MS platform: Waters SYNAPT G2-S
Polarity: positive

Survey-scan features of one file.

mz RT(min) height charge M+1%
237.135 1.21 8.2e2 - -
355.078 1.21 7.9e2 - -
515.094 1.21 7.9e2 - -
366.057 1.21 7.6e2 - -
401.119 1.21 7.4e2 - -
385.164 1.21 7.1e2 - -
486.118 1.21 7.0e2 - -
257.081 1.21 6.6e2 - -
249.109 1.21 6.2e2 - -
343.044 1.21 5.6e2 - -
419.148 1.21 5.3e2 - -
212.101 1.21 5.0e2 - -
137.070 1.21 5.0e2 - -
322.126 1.21 4.8e2 - -
371.073 1.23 2.0e3 - -
345.167 1.23 1.9e3 - -
326.196 1.23 1.3e3 - -
272.092 1.23 1.2e3 - -
254.101 1.23 1.1e3 - -
339.104 1.23 1.1e3 - -
373.125 1.23 1.0e3 - -
411.198 1.23 1.0e3 - -
493.074 1.23 9.8e2 - -
403.066 1.23 9.6e2 - -
357.151 1.23 9.1e2 - -
286.050 1.23 8.7e2 - -
299.160 1.23 8.0e2 - -
350.083 1.23 7.1e2 - -
445.122 1.23 6.9e2 - -
513.189 1.23 6.3e2 - -
310.126 1.23 6.2e2 - -
190.133 1.23 6.2e2 - -
324.006 1.23 5.2e2 - -
251.091 1.25 2.2e3 - -
270.076 1.25 2.1e3 - -
371.145 1.25 1.0e3 - -
377.044 1.25 9.8e2 - -
451.116 1.25 9.0e2 - -
339.083 1.25 9.0e2 - -
311.165 1.25 8.7e2 - -
331.079 1.25 8.2e2 - -
284.091 1.25 7.9e2 - -
198.076 1.25 7.4e2 - -
322.105 1.25 7.0e2 - -
265.063 1.25 5.8e2 - -
168.096 1.27 2.4e3 - -
172.040 1.27 1.6e3 - -
289.033 1.27 1.2e3 - -
134.071 1.27 9.4e2 - -
337.141 1.27 7.2e2 - -
343.151 1.27 5.9e2 - -
383.130 1.27 5.8e2 - -
323.109 1.27 5.7e2 - -
231.112 1.27 5.2e2 - -
156.084 1.28 1.3e3 - -
355.172 1.28 9.4e2 - -
389.157 1.28 9.4e2 - -
273.059 1.28 9.1e2 - -
321.166 1.28 7.6e2 - -
351.103 1.28 7.0e2 - -
487.057 1.28 6.7e2 - -
714.112 1.28 6.1e2 - -
344.152 1.28 4.9e2 - -
246.044 1.28 4.8e2 - -
309.109 1.30 2.5e3 1 21
212.123 1.30 1.6e3 - -
449.102 1.30 1.4e3 - -
120.056 1.30 1.2e3 - -
321.167 1.30 7.5e2 - -
351.106 1.30 7.1e2 - -
248.114 1.30 4.9e2 - -
304.060 1.32 1.5e3 - -
367.078 1.32 1.2e3 - -
273.094 1.32 1.1e3 - -
228.123 1.32 1.1e3 - -
381.130 1.32 8.3e2 - -
365.156 1.32 7.6e2 - -
286.089 1.32 6.7e2 - -
472.102 1.32 6.6e2 - -
271.097 1.32 6.6e2 - -
244.029 1.32 6.2e2 - -
337.037 1.32 5.6e2 - -
251.150 1.33 1.7e3 - -
187.123 1.33 1.2e3 - -
243.064 1.33 9.7e2 - -
295.095 1.33 6.2e2 - -
381.071 1.33 5.3e2 - -
194.118 1.35 2.2e3 - -
283.051 1.35 1.5e3 - -
300.084 1.35 1.5e3 - -
285.133 1.35 7.1e2 - -
325.143 1.35 6.8e2 - -
249.135 1.35 6.5e2 - -
427.136 1.35 5.2e2 - -
505.016 1.35 5.2e2 - -
299.952 1.38 2.3e3 - -
172.133 1.38 6.8e2 - -
285.113 1.38 6.8e2 - -
467.060 1.38 6.7e2 - -
251.063 1.38 5.8e2 - -
